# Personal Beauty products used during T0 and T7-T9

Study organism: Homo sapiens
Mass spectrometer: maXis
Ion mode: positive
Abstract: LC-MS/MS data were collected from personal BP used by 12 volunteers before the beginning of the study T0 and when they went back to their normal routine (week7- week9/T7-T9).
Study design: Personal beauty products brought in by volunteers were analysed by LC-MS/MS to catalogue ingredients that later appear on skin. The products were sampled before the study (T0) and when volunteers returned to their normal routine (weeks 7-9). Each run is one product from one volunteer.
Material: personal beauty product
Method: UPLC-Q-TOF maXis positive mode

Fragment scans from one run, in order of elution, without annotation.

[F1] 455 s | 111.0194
- major, >30%: 99.012	100.030	97.033	97.005	91.072	98.028	106.014	89.046	99.031

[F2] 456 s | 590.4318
- major, >30%: 590.432	588.872	331.206	283.964	337.210	115.071	326.214	365.134	375.154	177.107	315.196	322.941	588.322	571.485	284.946	374.877
- moderate, 10-30%: 384.862
- minor, <10%: 140.080	521.997

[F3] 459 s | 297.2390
- major, >30%: 297.241	168.040	206.863	181.068	90.974	219.120	195.170	235.238
- minor, <10%: 249.806

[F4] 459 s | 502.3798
- major, >30%: 502.380	226.949	256.948
- moderate, 10-30%: 379.286	426.154	333.264	253.008	344.968	365.259	194.069	283.190	304.135	303.875	358.200	283.853
- minor, <10%: 473.971

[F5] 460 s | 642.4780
- major, >30%: 642.476	504.189	510.201	335.122	392.300	288.930	191.159	386.849	505.851	306.097	321.211	598.229	612.536	293.176	485.133
- moderate, 10-30%: 232.839	476.211	640.172	523.548	446.156	219.114	522.747	362.010	480.176	366.872	498.726	504.662	472.453	436.687	432.043	269.888	560.815
- minor, <10%: 133.992

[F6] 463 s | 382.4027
- major, >30%: 382.403	323.326	120.991	358.806	132.991	200.902
- moderate, 10-30%: 109.097	303.019	323.331	324.350	210.891	297.244	340.155
- minor, <10%: 221.117	311.701	355.845

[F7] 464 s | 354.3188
- major, >30%: 352.390	131.088	331.191	313.198
- moderate, 10-30%: 216.951	313.288	95.001	349.324	293.128	334.317	143.086	296.271	331.302	226.952	352.119	332.311	338.335
- minor, <10%: 314.321

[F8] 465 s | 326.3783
- major, >30%: 326.380
- minor, <10%: 252.291	230.198	283.846	250.126	218.873	198.114	269.089	282.341	190.008

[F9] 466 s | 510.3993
- major, >30%: 510.401	466.375
- moderate, 10-30%: 312.839	140.063	384.070	168.032	271.252	178.113	309.144	204.980	311.894	201.864	330.233	407.236	381.332	133.087	475.916	486.193	177.114	376.935	138.906	427.299	382.323	465.377	508.579	470.376	425.813	508.370	312.006
- minor, <10%: 315.281

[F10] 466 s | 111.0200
- major, >30%: 109.018	79.018	107.906

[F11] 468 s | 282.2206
- major, >30%: 213.181	95.090	177.165	193.159	196.982	202.868	209.091	173.037	256.814	101.059	210.127	260.975
- moderate, 10-30%: 238.899

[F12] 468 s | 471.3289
- major, >30%: 471.332	89.059
- moderate, 10-30%: 376.738	273.115	300.812	329.789	326.121	344.860	216.918	140.068	386.185	429.369	309.955	198.234	469.390	286.788	402.197
- minor, <10%: 343.842	469.420	240.197	196.063	294.873

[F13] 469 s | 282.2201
- major, >30%: 282.222
- moderate, 10-30%: 134.093	210.127	259.958	201.074
- minor, <10%: 211.137	223.203	280.104	171.868	218.864	275.845	168.035

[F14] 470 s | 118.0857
- major, >30%: 118.084	114.952

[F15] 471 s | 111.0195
- major, >30%: 91.011	99.007	100.014

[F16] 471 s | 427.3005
- major, >30%: 427.302
- moderate, 10-30%: 252.882	312.840	425.293	237.062	371.164	309.200	226.946	300.857	329.966	320.979
- minor, <10%: 149.861	320.373

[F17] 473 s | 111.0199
- major, >30%: 99.015	88.005	109.018	106.014	97.010	88.021	92.947	100.013	101.069
- moderate, 10-30%: 108.864

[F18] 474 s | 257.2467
- major, >30%: 257.243	210.929	141.164	129.986	81.072	181.156	155.977	121.107	139.986
- moderate, 10-30%: 141.983	253.910	135.923	137.952	174.051	202.192	135.118	233.898	234.970	235.903	234.909

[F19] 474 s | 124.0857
- major, >30%: 124.087
- moderate, 10-30%: 112.090	119.554

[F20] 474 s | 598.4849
- major, >30%: 598.486	371.221
- moderate, 10-30%: 581.464	231.197	99.122	582.501	103.047	211.244	372.172	133.085	327.195	396.896	577.030	307.089	596.474	285.829	457.318	534.760	241.073	561.096	595.475	222.906	430.820	284.812	394.203	498.167	213.225	550.775	190.900	587.873
- minor, <10%: 299.290	535.855	438.159	214.821

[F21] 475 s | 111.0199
- major, >30%: 100.016	83.046
- moderate, 10-30%: 102.954

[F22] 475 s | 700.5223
- major, >30%: 700.526	197.231
- moderate, 10-30%: 541.091	329.728	377.217	199.092	473.335	420.212	619.825	438.950	583.159	239.176	462.195	496.429	348.214	660.189	454.364	337.101	697.316	311.294	327.994	422.031	133.085
- minor, <10%: 471.171	323.856	698.382	424.059	676.140	565.059	594.714	407.742

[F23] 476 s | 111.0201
- major, >30%: 100.012	98.004	107.011	97.029	97.012
- moderate, 10-30%: 106.129	101.121	106.997

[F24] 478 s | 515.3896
- major, >30%: 515.392
- minor, <10%: 512.813	446.983	162.905	301.733	478.113	478.874	495.400	493.938	331.000	507.474	217.982	198.867	286.842	422.754	513.371	378.975	417.148	427.287	489.807	424.767	248.121	295.215	91.068	513.124	266.129	369.958	331.948	244.051	461.272	486.780	473.010

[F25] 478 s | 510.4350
- major, >30%: 493.406	133.083	89.058	117.091	494.410	510.432	190.030	177.111
- moderate, 10-30%: 85.926	462.066	184.894	389.144	225.884	440.876	97.097	465.390	198.094	295.095	158.963	366.833	447.761	164.928	490.824	239.157	463.216	80.945	425.813	466.397	382.338	168.035	508.572	306.967	440.955	505.094	495.379	244.005

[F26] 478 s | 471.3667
- major, >30%: 471.366
- moderate, 10-30%: 100.074	190.906	332.872	134.089	138.906	469.006	395.293	467.565
- minor, <10%: 453.364	298.816	235.964	469.338	354.859	455.381	389.293	469.373

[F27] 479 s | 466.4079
- major, >30%: 449.389	89.059
- moderate, 10-30%: 451.385	450.383	239.149	431.286	117.097	450.448	178.121	363.127	383.206	400.182	236.835	221.143	343.308	253.904	283.207	286.135	301.195	294.897	421.410	464.304	133.086	464.068	368.862	422.709
- minor, <10%: 450.330	463.730	449.542	429.793	449.213	464.514	402.763	455.462	80.942	448.661

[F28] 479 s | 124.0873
- major, >30%: 124.086	124.039
- moderate, 10-30%: 123.088	124.109

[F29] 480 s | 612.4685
- major, >30%: 612.466
- moderate, 10-30%: 184.889	134.091	178.124	341.061	610.893	550.971	407.725	420.280	318.253	521.861	567.449	595.436	411.201	438.820	609.704	411.927	425.345	350.815	568.054	251.102	504.108	361.972	446.714	542.668	299.180	329.320
- minor, <10%: 317.136	197.239	200.944

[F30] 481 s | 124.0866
- major, >30%: 124.086
- moderate, 10-30%: 124.035

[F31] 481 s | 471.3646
- major, >30%: 471.360
- moderate, 10-30%: 431.658	151.007	332.941	394.843	149.037	256.814	310.820	357.842	463.242	295.919	104.969	237.962	469.378	380.766	273.881	273.108	196.865
- minor, <10%: 335.915	192.963	402.843	435.188	434.744	434.467	433.932

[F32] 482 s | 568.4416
- major, >30%: 568.439
- moderate, 10-30%: 312.301	507.779	205.108	456.821	284.818	133.087	523.488	566.534	443.321	566.127	334.772	382.762	444.066	156.037	564.988	301.913	555.399	529.495	161.083	329.205	290.130	395.017	327.213	307.828	317.218	548.189	463.033	495.207	367.755	545.789	121.024
- minor, <10%: 328.095	523.406	561.044	239.151

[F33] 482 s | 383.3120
- major, >30%: 383.311
- moderate, 10-30%: 381.329	213.071	357.245	169.031	214.125	230.062	381.425
- minor, <10%: 366.331

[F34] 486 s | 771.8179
- major, >30%: 368.425
- moderate, 10-30%: 369.427	771.817
- minor, <10%: 368.320	371.665	326.936	192.921	651.589	158.958	370.435	510.160	325.023	368.846	438.216	459.275	365.692	681.893	570.796	252.196	365.836	613.002	667.518	730.951

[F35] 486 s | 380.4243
- major, >30%: 380.423	363.308	286.986	352.880	302.808	120.991	192.999	208.815
- minor, <10%: 126.926

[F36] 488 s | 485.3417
- major, >30%: 485.347
- moderate, 10-30%: 184.889	466.860	403.765	405.388	369.427	367.927	216.924	330.790	346.080	442.706	368.424	227.242	482.945
- minor, <10%: 350.781	483.496

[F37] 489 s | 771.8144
- major, >30%: 368.424	369.432
- minor, <10%: 281.954	288.335	248.886	133.087	109.099	399.824	384.090	370.441	439.287	763.050	273.197	396.353	309.287	674.744	224.896	705.655	456.783	370.819	381.689	639.412	656.939	176.145	521.257	368.301	371.164	462.742	312.301	369.863	366.213	370.662	371.076	392.831

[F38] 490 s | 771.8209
- major, >30%: 368.424	369.426
- minor, <10%: 771.812	263.928	368.045	175.036	349.279	546.361	175.133	331.188	638.593	656.037	285.943	594.708	701.116	173.150	629.932	367.790	369.167	532.707	386.243	355.282	370.437	538.762	769.930	701.284	472.880	311.287	634.615	645.105	528.828	457.947	604.375	371.880	633.324	369.297

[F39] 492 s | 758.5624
- major, >30%: 758.564	302.936	509.084	624.834	622.708	575.594	368.427	463.311	242.839
- moderate, 10-30%: 606.577	307.803	372.379	620.651	671.165	438.712	311.298	249.131	756.864	631.565
- minor, <10%: 408.722

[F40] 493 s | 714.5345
- major, >30%: 714.540	161.078	133.085	308.875	481.003	552.806
- moderate, 10-30%: 546.724	300.302	495.065	479.753	184.049	226.949	247.051	353.295	665.624	151.010	312.358	346.787	710.936	504.175	179.102	457.701	475.261	671.258	669.528	177.106	352.903	470.506
- minor, <10%: 415.384
